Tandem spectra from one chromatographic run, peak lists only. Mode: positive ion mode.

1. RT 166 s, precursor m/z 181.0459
BIG PEAKS [> 40 %] | 181.049	163.132
MID-SIZE PEAKS [10–40 %] | 179.071	165.090	161.061	153.052	151.067	147.043	107.070
SMALL PEAKS [≤ 10 %] | 171.067	165.136	159.063	148.045	136.051	133.063	123.079	123.045	119.050

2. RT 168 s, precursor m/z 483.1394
BIG PEAKS [> 40 %] | 181.049
MID-SIZE PEAKS [10–40 %] | 343.099	283.080	231.064	182.052
SMALL PEAKS [≤ 10 %] | 325.091	297.101	267.160	249.074	207.061	199.061	171.061	153.056	140.046	138.031	125.056	123.044	110.035

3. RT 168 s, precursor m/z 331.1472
BIG PEAKS [> 40 %] | 149.059
MID-SIZE PEAKS [10–40 %] | 329.194	295.194	287.131	277.180	209.115	191.087	151.074	137.058	105.034
SMALL PEAKS [≤ 10 %] | 301.138	248.083	227.051	191.134	181.991	181.050	122.040	96.056

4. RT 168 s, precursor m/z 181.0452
BIG PEAKS [> 40 %] | 181.049
MID-SIZE PEAKS [10–40 %] | 179.070	163.131	147.043	107.071
SMALL PEAKS [≤ 10 %] | 171.064	161.059	160.074	159.068	153.053	145.121	141.961	128.051	123.045	119.049	118.041	110.034	101.094

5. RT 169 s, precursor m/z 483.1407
BIG PEAKS [> 40 %] | 181.049
MID-SIZE PEAKS [10–40 %] | 343.104	325.094	282.147	267.153	231.069	199.056	182.050	171.063	153.056	140.049	138.031	137.061
SMALL PEAKS [≤ 10 %] | 383.129	300.158	295.074	129.057	105.071

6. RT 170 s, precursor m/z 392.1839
BIG PEAKS [> 40 %] | 260.149
MID-SIZE PEAKS [10–40 %] | 343.111	261.154	222.061	215.057	189.063	183.060	172.061	160.061
SMALL PEAKS [≤ 10 %] | 321.138	242.140	239.073	209.086	198.073	185.094	181.052	167.067	162.075

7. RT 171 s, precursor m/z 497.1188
BIG PEAKS [> 40 %] | 181.048
MID-SIZE PEAKS [10–40 %] | 343.101	337.104	267.153	182.051	153.053
SMALL PEAKS [≤ 10 %] | 495.180	358.161	344.107	338.103	326.088	325.088	271.098	251.086	199.060	171.067	161.058	140.047

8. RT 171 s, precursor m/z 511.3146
BIG PEAKS [> 40 %] | 267.155
MID-SIZE PEAKS [10–40 %] | 343.098	268.160	265.140	181.049
SMALL PEAKS [≤ 10 %] | 429.160	366.399	348.111	346.093	249.150	209.058	186.118	185.116	163.073	153.053	147.042	146.059	106.029

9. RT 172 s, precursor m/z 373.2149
BIG PEAKS [> 40 %] | 211.169	193.158
MID-SIZE PEAKS [10–40 %] | 212.174	209.154	193.087	192.150	191.142	185.114	179.073	137.094	133.101	119.086	107.086
SMALL PEAKS [≤ 10 %] | 165.167	151.108	150.139	149.135	149.057

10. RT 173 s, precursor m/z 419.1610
BIG PEAKS [> 40 %] | 205.084
MID-SIZE PEAKS [10–40 %] | 401.157	383.148	331.115	330.110	308.099	292.064	277.083	265.107	247.094	235.095	217.086	206.089	173.059	167.071	156.058	145.065	117.070

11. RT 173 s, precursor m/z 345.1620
BIG PEAKS [> 40 %] | 185.114	163.075	137.059
MID-SIZE PEAKS [10–40 %] | 164.077	133.063	105.033
SMALL PEAKS [≤ 10 %] | 327.153	295.131	203.105	199.060	189.091	181.047	177.089	155.064	151.075	138.060	122.037	106.034

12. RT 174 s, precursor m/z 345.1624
BIG PEAKS [> 40 %] | 185.114	163.075	137.059
MID-SIZE PEAKS [10–40 %] | 328.167	327.159	295.130	263.105	181.048	177.091	145.066	138.064	133.064	128.062	122.036	105.033
SMALL PEAKS [≤ 10 %] | 221.116	139.069	94.043

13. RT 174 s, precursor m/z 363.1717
BIG PEAKS [> 40 %] | 163.076	137.058
MID-SIZE PEAKS [10–40 %] | 327.163	309.205	296.136	295.130	289.183	285.113	267.140	263.104	251.161	164.078	151.070	147.043	138.062	133.061	122.038	106.039

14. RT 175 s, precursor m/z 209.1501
BIG PEAKS [> 40 %] | 177.054	151.110
MID-SIZE PEAKS [10–40 %] | 209.152	194.056	191.144	191.071	181.085	175.064	173.132	149.133	149.060	139.113	135.115	125.099	123.080	121.064	119.049	106.044

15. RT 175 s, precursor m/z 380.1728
BIG PEAKS [> 40 %] | 248.138	150.066
MID-SIZE PEAKS [10–40 %] | 380.177	249.143	247.141	161.058	157.104
SMALL PEAKS [≤ 10 %] | 287.161	241.013	220.110	217.114	204.174	189.099	180.148	133.065	123.078	121.062	95.061

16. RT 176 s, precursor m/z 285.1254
BIG PEAKS [> 40 %] | 285.129
MID-SIZE PEAKS [10–40 %] | 251.125
SMALL PEAKS [≤ 10 %] | 283.153	275.142	265.236	263.087	261.042	226.040	225.028	223.090	207.100	183.101	173.960	161.099	151.029	149.131	141.090	134.103

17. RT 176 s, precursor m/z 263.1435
BIG PEAKS [> 40 %] | 245.140	227.164	227.128	217.085	205.085
MID-SIZE PEAKS [10–40 %] | 261.105	246.142	228.134	209.153	190.058	189.110	173.059	171.103	125.096	117.069	115.052	102.044	97.099

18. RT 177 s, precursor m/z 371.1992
BIG PEAKS [> 40 %] | 211.168	191.142	137.096	133.100
MID-SIZE PEAKS [10–40 %] | 369.224	209.153	193.158	192.145	149.131	135.079	134.105
SMALL PEAKS [≤ 10 %] | 210.158	185.113	175.145	173.133	135.116	122.075	109.099

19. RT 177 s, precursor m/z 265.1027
BIG PEAKS [> 40 %] | 217.087	209.115	206.089	205.085	190.060	173.061	115.055
MID-SIZE PEAKS [10–40 %] | 263.128	245.137	235.092	197.042	189.111	175.150	174.063	161.058	128.057	119.086	117.070

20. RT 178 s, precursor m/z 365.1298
BIG PEAKS [> 40 %] | 365.135
SMALL PEAKS [≤ 10 %] | 363.191	362.210	344.659	289.136	289.098	281.116	267.140	244.100	236.138	218.131	205.083	181.046	167.030	163.060	148.047	119.069	91.052

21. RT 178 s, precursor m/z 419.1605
BIG PEAKS [> 40 %] | 401.155	235.095	217.085	205.085
MID-SIZE PEAKS [10–40 %] | 383.146	351.125	331.114	266.107	265.106	218.089	206.089	191.066	190.063	174.062	173.058	167.069	155.059	145.064

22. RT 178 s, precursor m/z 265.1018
BIG PEAKS [> 40 %] | 205.086	173.058
MID-SIZE PEAKS [10–40 %] | 263.126	249.146	247.096	245.070	235.096	217.085	209.119	206.088	203.067	190.062	174.063	157.064	147.044	117.069	115.054	102.045

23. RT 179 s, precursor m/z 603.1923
BIG PEAKS [> 40 %] | 601.003	511.149	441.152	401.154	365.133	360.015	337.107	266.113	265.106	259.100	249.878	245.072	227.057	190.062	107.049
MID-SIZE PEAKS [10–40 %] | 337.075	238.022	161.053

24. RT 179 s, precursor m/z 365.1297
BIG PEAKS [> 40 %] | 365.134
SMALL PEAKS [≤ 10 %] | 363.209	363.177	348.189	314.214	309.173	294.117	289.098	285.267	282.160	254.103	243.100	236.136	218.122	177.114	125.021	109.099	107.041

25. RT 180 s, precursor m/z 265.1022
BIG PEAKS [> 40 %] | 217.085	205.085	190.061	173.059
MID-SIZE PEAKS [10–40 %] | 235.095	209.116	155.058	145.064	128.063	117.070	115.054
SMALL PEAKS [≤ 10 %] | 249.145	247.095	206.090	204.073	203.069	156.056	147.043

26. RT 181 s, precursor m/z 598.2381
BIG PEAKS [> 40 %] | 401.159	265.105	205.086
MID-SIZE PEAKS [10–40 %] | 429.218	331.112	283.153	266.107	245.070	236.101	235.096	229.073	217.085	190.058	181.049	180.088	173.061	167.070	127.077

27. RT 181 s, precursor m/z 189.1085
BIG PEAKS [> 40 %] | 125.096
MID-SIZE PEAKS [10–40 %] | 189.110	171.102	153.092	143.107	126.097	107.084	97.102
SMALL PEAKS [≤ 10 %] | 155.097	147.082	142.119	135.081	131.038	129.104	116.970	111.081	107.051	98.102

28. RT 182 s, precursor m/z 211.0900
BIG PEAKS [> 40 %] | 211.093
MID-SIZE PEAKS [10–40 %] | 209.111	209.078	193.158	191.143	175.151	163.108	154.968	151.146	149.058	137.098	135.115	135.080	133.102	109.101	105.035
SMALL PEAKS [≤ 10 %] | 145.100	107.083

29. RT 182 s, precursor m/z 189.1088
BIG PEAKS [> 40 %] | 189.112	171.101	125.096
MID-SIZE PEAKS [10–40 %] | 172.103	153.093	143.108	126.099	107.085	97.101	91.054
SMALL PEAKS [≤ 10 %] | 167.975	158.045	157.017	142.983	135.079	127.110	111.086	98.104

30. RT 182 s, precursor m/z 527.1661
BIG PEAKS [> 40 %] | 181.049
MID-SIZE PEAKS [10–40 %] | 343.100	337.103	325.091	199.059	185.080	182.052	153.055	140.047
SMALL PEAKS [≤ 10 %] | 338.106	275.087	267.160	211.090	186.083	183.054	138.029	123.041	110.039

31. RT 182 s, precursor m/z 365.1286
BIG PEAKS [> 40 %] | 363.213	363.172	307.125	263.132	251.126	204.146	171.101	164.085	163.075
MID-SIZE PEAKS [10–40 %] | 343.181	290.202	251.190	181.065	175.029	129.066	125.094	109.099	103.054

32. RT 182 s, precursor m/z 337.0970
BIG PEAKS [> 40 %] | 335.179	181.049
MID-SIZE PEAKS [10–40 %] | 335.142	334.674	299.119	283.163	272.171	247.082	227.135	217.117	217.094	209.119	207.061	201.177	201.038	193.071	175.114	129.088

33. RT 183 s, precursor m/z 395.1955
BIG PEAKS [> 40 %] | 395.201
MID-SIZE PEAKS [10–40 %] | 393.190
SMALL PEAKS [≤ 10 %] | 377.337	358.127	333.170	329.234	311.675	300.052	261.066	259.065	257.130	236.094	208.071	207.082	205.082	195.124	181.115	147.113

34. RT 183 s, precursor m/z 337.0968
BIG PEAKS [> 40 %] | 335.184	335.142	328.091	291.707	270.125	251.054	228.059	227.132	209.076	201.092	200.096	128.065	120.082	117.069
MID-SIZE PEAKS [10–40 %] | 295.701	258.090	223.093	148.075

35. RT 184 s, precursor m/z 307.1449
BIG PEAKS [> 40 %] | 305.131	289.136	287.141	285.100	277.093	276.098	273.228	267.023	247.082	216.980	210.155	208.099	173.096	165.095	163.111	151.109	141.090	100.991

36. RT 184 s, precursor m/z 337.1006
BIG PEAKS [> 40 %] | 337.103
MID-SIZE PEAKS [10–40 %] | 335.182
SMALL PEAKS [≤ 10 %] | 322.130	317.079	271.144	261.127	259.001	257.247	249.146	243.945	243.145	240.097	237.076	222.088	165.021	151.075	128.984	123.119

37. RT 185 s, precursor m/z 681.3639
BIG PEAKS [> 40 %] | 365.135	337.103
MID-SIZE PEAKS [10–40 %] | 366.136	365.192	338.110
SMALL PEAKS [≤ 10 %] | 579.308	513.670	392.128	367.203	367.141	339.134	335.183	335.149	308.074	248.071	242.157	200.118	196.122

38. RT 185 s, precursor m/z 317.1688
BIG PEAKS [> 40 %] | 149.059	133.064	107.049
MID-SIZE PEAKS [10–40 %] | 150.062	121.061	108.052	105.071	105.033
SMALL PEAKS [≤ 10 %] | 283.156	281.150	267.153	191.104	187.107	177.106	177.085	174.101	154.059	132.057

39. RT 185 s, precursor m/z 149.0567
BIG PEAKS [> 40 %] | 149.059	105.033
MID-SIZE PEAKS [10–40 %] | 106.036
SMALL PEAKS [≤ 10 %] | 132.005	131.084	131.050	121.065	104.055	95.087	91.054

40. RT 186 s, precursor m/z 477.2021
BIG PEAKS [> 40 %] | 265.141
MID-SIZE PEAKS [10–40 %] | 367.151	299.162	298.154	297.147	281.153	279.139	268.157	267.158	233.076	187.110	171.078	159.081	151.075	149.059	137.057	133.064	107.048

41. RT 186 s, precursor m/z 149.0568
BIG PEAKS [> 40 %] | 149.059
MID-SIZE PEAKS [10–40 %] | 105.033
SMALL PEAKS [≤ 10 %] | 147.076	144.982	138.062	135.996	132.006	131.091	121.030	119.082	117.036	112.990	107.038	106.037	106.007

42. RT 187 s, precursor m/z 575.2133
BIG PEAKS [> 40 %] | 365.135
MID-SIZE PEAKS [10–40 %] | 366.138	233.076
SMALL PEAKS [≤ 10 %] | 575.205	573.494	491.228	381.049	367.138	363.031	337.104	315.170	309.202	292.156	269.061	267.061	265.136	197.017	121.030

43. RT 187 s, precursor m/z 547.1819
BIG PEAKS [> 40 %] | 337.103
MID-SIZE PEAKS [10–40 %] | 338.105	233.078	179.000
SMALL PEAKS [≤ 10 %] | 545.213	501.233	440.119	344.108	339.106	335.181	335.147	305.134	300.998	265.032	235.107	185.079	181.049	144.122

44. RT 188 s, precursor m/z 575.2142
BIG PEAKS [> 40 %] | 365.134
MID-SIZE PEAKS [10–40 %] | 366.138	233.077
SMALL PEAKS [≤ 10 %] | 566.635	560.758	406.313	381.053	367.140	363.045	333.156	271.145	251.079	221.135	197.014	185.078	163.072	159.111	129.068

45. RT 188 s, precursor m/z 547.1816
BIG PEAKS [> 40 %] | 337.103
MID-SIZE PEAKS [10–40 %] | 338.108	233.076	185.081	181.048
SMALL PEAKS [≤ 10 %] | 545.157	527.003	343.101	339.108	327.094	283.082	234.078	199.132	194.974	182.050	153.059	143.107	125.063

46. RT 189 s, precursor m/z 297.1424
BIG PEAKS [> 40 %] | 257.245	133.065	107.048
MID-SIZE PEAKS [10–40 %] | 281.196	275.258	239.234	221.226	219.132	211.041	201.130	191.109	190.083	189.160	177.090	134.068	131.106	107.084	105.070

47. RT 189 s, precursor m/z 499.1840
BIG PEAKS [> 40 %] | 496.183	169.047	152.040	151.039
MID-SIZE PEAKS [10–40 %] | 496.687	313.091	301.105	297.144	295.080	289.106	277.110	233.078	193.085	181.048	171.067	154.060	153.050	137.062

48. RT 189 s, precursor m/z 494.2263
BIG PEAKS [> 40 %] | 315.158	297.148	283.154	151.039	133.064	107.049
MID-SIZE PEAKS [10–40 %] | 316.157	313.088	298.150	284.154	233.080	191.107	185.081	177.091	165.092	149.059	108.050	105.071

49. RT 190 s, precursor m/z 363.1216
BIG PEAKS [> 40 %] | 327.212	327.158	164.077
MID-SIZE PEAKS [10–40 %] | 361.155	344.164	343.153	335.156	290.066	289.071	256.079	250.161	211.130	189.127	163.074	162.135	162.068	151.046	133.067

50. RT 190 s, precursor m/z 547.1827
BIG PEAKS [> 40 %] | 337.104
MID-SIZE PEAKS [10–40 %] | 338.107	233.077	181.049
SMALL PEAKS [≤ 10 %] | 526.990	476.143	344.107	343.098	339.192	337.159	335.187	286.145	199.060	185.083	182.050	176.987	153.052	123.044

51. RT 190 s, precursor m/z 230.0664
BIG PEAKS [> 40 %] | 149.059
MID-SIZE PEAKS [10–40 %] | 230.070	212.099	211.095	150.061	105.032
SMALL PEAKS [≤ 10 %] | 215.018	213.101	211.134	210.156	196.139	179.001	160.992	138.102	93.071

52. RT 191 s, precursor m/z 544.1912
BIG PEAKS [> 40 %] | 337.103	181.050
MID-SIZE PEAKS [10–40 %] | 344.099	343.101	338.109	335.180	233.076	199.059	185.078	182.050
SMALL PEAKS [≤ 10 %] | 337.156	335.151	325.089	207.102	186.084	165.091	153.052	125.057

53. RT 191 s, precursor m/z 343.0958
BIG PEAKS [> 40 %] | 163.075	137.059
MID-SIZE PEAKS [10–40 %] | 325.087	181.048	164.079	122.034	106.038	105.033
SMALL PEAKS [≤ 10 %] | 341.174	323.184	320.031	236.094	229.102	211.061	136.049	133.063	117.069	107.047

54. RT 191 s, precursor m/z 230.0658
BIG PEAKS [> 40 %] | 211.095	149.059
MID-SIZE PEAKS [10–40 %] | 212.099	105.033
SMALL PEAKS [≤ 10 %] | 193.124	186.952	151.065	150.061	106.035

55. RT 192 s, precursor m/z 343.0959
BIG PEAKS [> 40 %] | 163.075
MID-SIZE PEAKS [10–40 %] | 343.097	325.090	199.064	182.049	181.048	164.076	105.032
SMALL PEAKS [≤ 10 %] | 309.170	289.178	266.205	235.114	225.147	209.149	137.061	123.081	107.046	107.012

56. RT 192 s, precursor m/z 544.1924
BIG PEAKS [> 40 %] | 337.103	181.048
MID-SIZE PEAKS [10–40 %] | 343.100	199.058	185.079	182.052
SMALL PEAKS [≤ 10 %] | 344.104	338.108	325.091	283.085	233.082	186.083	155.068	154.061	153.054	140.044	110.038

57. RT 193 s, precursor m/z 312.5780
BIG PEAKS [> 40 %] | 149.060
MID-SIZE PEAKS [10–40 %] | 311.017	310.013	297.148	265.014	155.106	105.033
SMALL PEAKS [≤ 10 %] | 293.215	283.027	275.200	275.161	249.086	230.066	215.019	173.091	151.034	132.975	123.048

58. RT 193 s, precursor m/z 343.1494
BIG PEAKS [> 40 %] | 163.074	105.033
MID-SIZE PEAKS [10–40 %] | 181.048	164.079	155.070	106.036
SMALL PEAKS [≤ 10 %] | 325.087	283.022	279.192	259.087	249.001	227.072	225.151	207.111	187.142	185.105	149.063	76.015

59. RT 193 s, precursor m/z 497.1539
BIG PEAKS [> 40 %] | 313.093	185.081	151.038
MID-SIZE PEAKS [10–40 %] | 298.152	297.144	295.081	285.063	186.083	170.054	169.048	154.059	153.053	152.041	139.037	125.062	111.045	107.052
SMALL PEAKS [≤ 10 %] | 123.041

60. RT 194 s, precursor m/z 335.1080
BIG PEAKS [> 40 %] | 316.126	313.087	300.076	279.109	249.143	155.113	150.062	149.057	147.125	105.034
MID-SIZE PEAKS [10–40 %] | 326.102	317.210	298.208	279.187	230.067	198.023	183.093	145.061

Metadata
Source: Homo sapiens
Instrument: maXis
This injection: material: skin swab
Data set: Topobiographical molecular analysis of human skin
